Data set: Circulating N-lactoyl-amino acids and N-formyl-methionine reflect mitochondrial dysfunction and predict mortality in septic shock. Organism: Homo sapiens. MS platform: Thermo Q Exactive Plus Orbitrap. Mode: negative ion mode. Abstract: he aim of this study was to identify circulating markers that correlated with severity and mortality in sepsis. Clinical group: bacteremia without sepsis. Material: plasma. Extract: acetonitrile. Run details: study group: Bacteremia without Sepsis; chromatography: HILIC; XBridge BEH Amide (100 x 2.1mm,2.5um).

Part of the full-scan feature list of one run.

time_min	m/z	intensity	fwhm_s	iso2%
3.73	143.054	1.0e5	5	-
3.73	132.868	9.5e4	43	-
3.73	128.010	8.6e4	7	-
3.73	201.113	8.4e4	11	-
3.73	143.035	7.9e4	12	-
3.73	331.120	7.8e4	5	-
3.73	382.115	7.2e4	5	-
3.73	523.292	7.2e4	6	-
3.73	144.992	6.8e4	11	-
3.73	248.096	6.8e4	5	-
3.73	257.176	6.2e4	5	-
3.73	138.020	5.2e4	47	-
3.73	90.010	5.1e4	24	-
3.73	134.865	5.0e4	43	-
3.73	156.030	4.3e4	13	-
3.75	221.111	7.5e5	5	-
3.75	180.034	6.4e5	6	-
3.75	277.002	5.8e5	6	-
3.75	309.156	5.7e5	6	-
3.75	105.053	5.6e5	5	-
3.75	103.044	5.2e5	6	-
3.75	252.063	5.0e5	5	-
3.75	237.025	4.5e5	5	-
3.75	195.033	4.4e5	7	-
3.75	183.139	4.4e5	5	-
3.75	103.043	4.3e5	5	-
3.75	94.981	4.1e5	5	-
3.75	145.014	3.7e5	7	-
3.75	144.030	3.7e5	6	-
3.75	103.006	3.2e5	6	-
3.75	265.129	2.7e5	7	-
3.75	85.030	2.6e5	7	-
3.75	103.045	2.4e5	5	-
3.75	262.987	2.4e5	5	-
3.75	327.073	2.3e5	6	-
3.75	137.987	2.3e5	6	-
3.75	217.086	2.3e5	5	-
3.75	275.095	2.2e5	6	-
3.75	263.022	2.0e5	5	-
3.75	103.074	2.0e5	6	-
3.75	159.030	1.9e5	6	-
3.75	231.992	1.8e5	5	-
3.75	220.115	1.8e5	5	-
3.75	189.004	1.7e5	8	-
3.75	125.991	1.6e5	5	-
3.75	255.160	1.6e5	5	-
3.75	128.040	1.6e5	5	-
3.75	206.017	1.5e5	8	-
3.75	108.063	1.5e5	5	-
3.75	271.626	1.5e5	6	-
3.75	112.040	1.4e5	13	-
3.75	234.081	1.4e5	5	-
3.75	143.071	1.4e5	41	-
3.75	186.114	1.4e5	6	-
3.75	345.133	1.4e5	7	-
3.75	106.981	1.3e5	5	-
3.75	152.002	1.2e5	5	-
3.75	253.145	1.1e5	8	-
3.75	250.025	1.1e5	7	-
3.75	210.033	1.1e5	5	-
3.75	273.008	9.6e4	6	-
3.75	383.053	9.4e4	8	-
3.75	269.212	8.7e4	21	-
3.75	110.025	8.6e4	28	-
3.75	159.103	8.3e4	13	-
3.75	348.675	7.8e4	6	-
3.75	116.072	7.3e4	15	-
3.75	105.038	7.3e4	12	-
3.75	92.975	7.2e4	25	-
3.75	185.082	6.4e4	15	-
3.75	361.040	6.4e4	7	-
3.75	512.269	6.3e4	5	-
3.75	156.067	5.9e4	17	-
3.75	157.062	5.5e4	15	-
3.75	187.061	5.4e4	24	-
3.75	97.030	5.4e4	8	-
3.75	127.076	4.7e4	13	-
3.75	127.040	4.6e4	22	-
3.75	99.045	4.6e4	7	-
3.77	286.115	5.3e5	8	-
3.77	207.014	5.1e5	8	-
3.77	167.046	4.4e5	14	-
3.77	74.025	3.7e5	26	-
3.77	249.061	3.6e5	7	-
3.77	629.119	3.3e5	7	-
3.77	287.123	2.7e5	8	-
3.77	284.991	2.6e5	6	-
3.77	251.021	2.4e5	7	-
3.77	328.998	2.0e5	6	-
3.77	111.045	1.5e5	5	-
3.77	158.046	1.4e5	8	-
3.77	231.050	1.3e5	4	-
3.77	247.100	9.8e4	5	-
3.77	137.024	9.4e4	21	-
3.77	182.950	8.2e4	5	-
3.77	171.066	6.4e4	23	-
3.77	114.056	5.7e4	29	-
3.77	267.035	4.9e4	18	-
3.77	297.244	4.6e4	16	-
3.77	139.051	4.3e4	15	-
